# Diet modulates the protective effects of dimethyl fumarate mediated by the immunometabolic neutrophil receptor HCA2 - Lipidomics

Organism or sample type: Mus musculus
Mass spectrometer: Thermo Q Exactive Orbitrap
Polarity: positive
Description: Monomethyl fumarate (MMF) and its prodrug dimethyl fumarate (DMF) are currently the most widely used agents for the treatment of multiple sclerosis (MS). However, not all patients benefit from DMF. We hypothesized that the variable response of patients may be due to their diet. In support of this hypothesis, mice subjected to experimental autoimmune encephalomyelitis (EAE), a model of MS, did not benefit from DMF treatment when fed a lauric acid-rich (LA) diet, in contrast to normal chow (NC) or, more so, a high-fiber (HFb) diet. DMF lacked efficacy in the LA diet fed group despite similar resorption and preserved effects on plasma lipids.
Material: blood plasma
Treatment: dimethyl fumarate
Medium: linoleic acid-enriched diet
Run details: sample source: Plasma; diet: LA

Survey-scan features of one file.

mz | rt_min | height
1065.703 | 8.01 | 2.0e6
790.572 | 8.01 | 1.7e6
715.574 | 8.01 | 1.5e6
1182.824 | 8.01 | 1.3e6
1574.109 | 8.01 | 1.2e6
915.143 | 8.01 | 1.0e6
1586.609 | 8.01 | 9.9e5
1766.048 | 8.01 | 9.7e5
841.617 | 8.01 | 9.7e5
1194.322 | 8.01 | 9.3e5
1183.327 | 8.01 | 8.6e5
1636.585 | 8.01 | 8.2e5
714.505 | 8.01 | 8.1e5
1649.081 | 8.01 | 5.3e5
1230.329 | 8.01 | 3.8e5
664.527 | 8.06 | 6.9e6
782.509 | 8.06 | 4.9e6
907.530 | 8.06 | 4.2e6
820.524 | 8.06 | 3.6e6
911.615 | 8.06 | 2.5e6
1689.085 | 8.06 | 2.1e6
782.665 | 8.06 | 1.9e6
1711.069 | 8.06 | 1.6e6
810.597 | 8.06 | 1.5e6
929.510 | 8.06 | 1.5e6
889.526 | 8.06 | 1.4e6
782.451 | 8.06 | 1.2e6
745.480 | 8.06 | 9.9e5
805.053 | 8.06 | 8.2e5
997.501 | 8.06 | 5.7e5
1743.050 | 8.06 | 5.5e5
1219.831 | 8.06 | 4.0e5
878.566 | 8.11 | 1.2e7
852.558 | 8.11 | 8.3e6
790.534 | 8.11 | 6.7e6
872.537 | 8.11 | 6.3e6
857.515 | 8.11 | 3.7e6
835.532 | 8.11 | 3.0e6
1288.962 | 8.11 | 3.0e6
1618.091 | 8.11 | 1.6e6
686.510 | 8.11 | 1.4e6
764.522 | 8.11 | 1.2e6
1008.512 | 8.11 | 4.1e5
862.506 | 8.11 | 4.1e5
690.541 | 8.18 | 2.4e6
879.498 | 8.18 | 1.3e6
940.524 | 8.18 | 8.3e5
946.556 | 8.18 | 6.4e5
761.565 | 8.18 | 3.2e5
816.550 | 8.23 | 4.3e6
882.599 | 8.23 | 2.5e6
822.525 | 8.23 | 1.3e6
1476.854 | 8.23 | 9.8e5
797.578 | 8.23 | 6.6e5
914.638 | 8.23 | 6.5e5
892.626 | 8.23 | 5.6e5
623.503 | 8.27 | 6.0e6
762.540 | 8.27 | 3.1e6
839.554 | 8.27 | 2.9e6
794.510 | 8.27 | 1.8e6
714.542 | 8.27 | 1.5e6
719.460 | 8.27 | 7.6e5
861.544 | 8.27 | 5.9e5
766.535 | 8.32 | 1.3e7
846.522 | 8.32 | 6.5e6
1535.085 | 8.32 | 2.5e6
816.589 | 8.32 | 1.6e6
922.552 | 8.32 | 1.5e6
801.580 | 8.32 | 1.1e6
1629.088 | 8.32 | 7.6e5
1585.101 | 8.38 | 8.8e6
766.573 | 8.38 | 7.8e6
1610.110 | 8.38 | 7.7e6
896.535 | 8.38 | 7.1e6
792.549 | 8.38 | 3.0e6
1207.328 | 8.38 | 2.5e6
827.595 | 8.38 | 2.3e6
750.564 | 8.38 | 2.1e6
1220.340 | 8.38 | 2.0e6
805.616 | 8.38 | 1.8e6
649.517 | 8.38 | 1.4e6
850.597 | 8.38 | 1.3e6
1550.111 | 8.42 | 5.5e6
1180.336 | 8.42 | 4.7e6
1231.832 | 8.42 | 4.5e6
844.518 | 8.42 | 3.2e6
1574.113 | 8.42 | 3.0e6
1974.399 | 8.42 | 2.7e6
1623.112 | 8.42 | 2.3e6
1232.332 | 8.42 | 2.2e6
2012.896 | 8.42 | 1.7e6
1547.110 | 8.42 | 1.5e6
1961.892 | 8.42 | 1.5e6
1576.127 | 8.48 | 7.0e6
1583.619 | 8.48 | 5.9e6
685.562 | 8.48 | 5.1e6
1459.119 | 8.48 | 4.8e6
1485.132 | 8.48 | 4.2e6
1987.901 | 8.48 | 4.1e6
807.469 | 8.48 | 3.9e6
807.673 | 8.48 | 3.7e6
1963.907 | 8.48 | 3.5e6
1428.124 | 8.48 | 3.3e6
1988.397 | 8.48 | 3.0e6
1975.906 | 8.48 | 2.9e6
1636.625 | 8.48 | 2.7e6
1522.121 | 8.48 | 2.7e6
1481.110 | 8.48 | 2.4e6
2391.672 | 8.48 | 2.3e6
2366.670 | 8.48 | 2.0e6
1601.125 | 8.48 | 1.8e6
1221.844 | 8.48 | 1.6e6
2025.394 | 8.48 | 1.6e6
2012.397 | 8.48 | 1.4e6
1409.101 | 8.55 | 1.2e7
716.555 | 8.55 | 5.0e6
1596.123 | 8.55 | 3.8e6
2000.900 | 8.55 | 2.4e6
1596.626 | 8.55 | 2.3e6
2014.392 | 8.55 | 1.9e6
1948.890 | 8.55 | 1.7e6
1599.615 | 8.55 | 1.6e6
1652.091 | 8.55 | 1.4e6
1649.125 | 8.55 | 1.1e6
790.574 | 8.55 | 1.1e6
1580.104 | 8.55 | 1.1e6
1660.125 | 8.62 | 1.3e7
802.594 | 8.62 | 1.0e7
1534.076 | 8.62 | 7.3e6
1557.132 | 8.62 | 4.4e6
1546.114 | 8.62 | 1.9e6
1546.619 | 8.62 | 1.4e6
1508.122 | 8.62 | 1.1e6
737.639 | 8.67 | 1.2e7
1560.094 | 8.67 | 1.0e7
599.502 | 8.67 | 9.4e6
815.552 | 8.67 | 4.2e6
1602.140 | 8.67 | 1.3e6
792.587 | 8.73 | 1.1e7
625.517 | 8.73 | 8.3e6
1435.123 | 8.73 | 5.5e6
1400.824 | 8.73 | 5.2e6
841.567 | 8.73 | 4.5e6
826.595 | 8.73 | 3.8e6
1462.072 | 8.73 | 2.9e6
1502.113 | 8.73 | 2.6e6
1520.207 | 8.78 | 3.9e6
797.587 | 8.78 | 3.1e6
2344.171 | 8.84 | 6.4e6
2343.666 | 8.84 | 6.3e6
1941.897 | 8.84 | 5.0e6
2367.673 | 8.84 | 5.0e6
1941.394 | 8.84 | 4.6e6
1587.616 | 8.84 | 3.8e6
2307.669 | 8.84 | 2.7e6
1606.103 | 8.84 | 2.6e6
2319.169 | 8.84 | 2.4e6
1195.328 | 8.84 | 2.3e6
2317.656 | 8.84 | 2.3e6
1929.386 | 8.84 | 2.0e6
1546.082 | 8.90 | 1.1e7
2370.688 | 8.90 | 6.9e6
2357.677 | 8.90 | 6.8e6
1967.402 | 8.90 | 6.6e6
1954.902 | 8.90 | 6.6e6
1575.114 | 8.90 | 5.3e6
2320.672 | 8.90 | 3.7e6
575.502 | 8.90 | 2.9e6
1977.394 | 8.90 | 2.8e6
1586.610 | 8.90 | 2.3e6
1612.127 | 8.97 | 9.3e6
1526.125 | 8.97 | 7.3e6
1991.403 | 8.97 | 4.8e6
1980.916 | 8.97 | 4.6e6
2374.707 | 8.97 | 4.3e6
1563.622 | 8.97 | 2.6e6
2305.674 | 8.97 | 2.4e6
805.620 | 9.04 | 1.0e7
1942.395 | 9.04 | 5.8e6
1932.417 | 9.04 | 5.5e6
1501.122 | 9.04 | 5.3e6
1493.126 | 9.04 | 3.4e6
2286.686 | 9.09 | 1.3e7
2324.699 | 9.09 | 1.0e7
2312.703 | 9.09 | 3.9e6
758.417 | 9.09 | 3.4e6
1517.336 | 9.13 | 1.3e7
705.588 | 9.13 | 1.2e7
1908.412 | 9.13 | 8.8e6
1917.893 | 9.13 | 8.1e6
1908.911 | 9.13 | 7.3e6
601.519 | 9.13 | 7.1e6
2301.701 | 9.13 | 6.9e6
1620.110 | 9.13 | 6.9e6
379.027 | 9.13 | 6.5e6
2296.169 | 9.13 | 6.3e6
379.278 | 9.13 | 5.9e6
1921.925 | 9.13 | 4.0e6
1568.603 | 9.13 | 3.1e6
1148.337 | 9.13 | 3.1e6
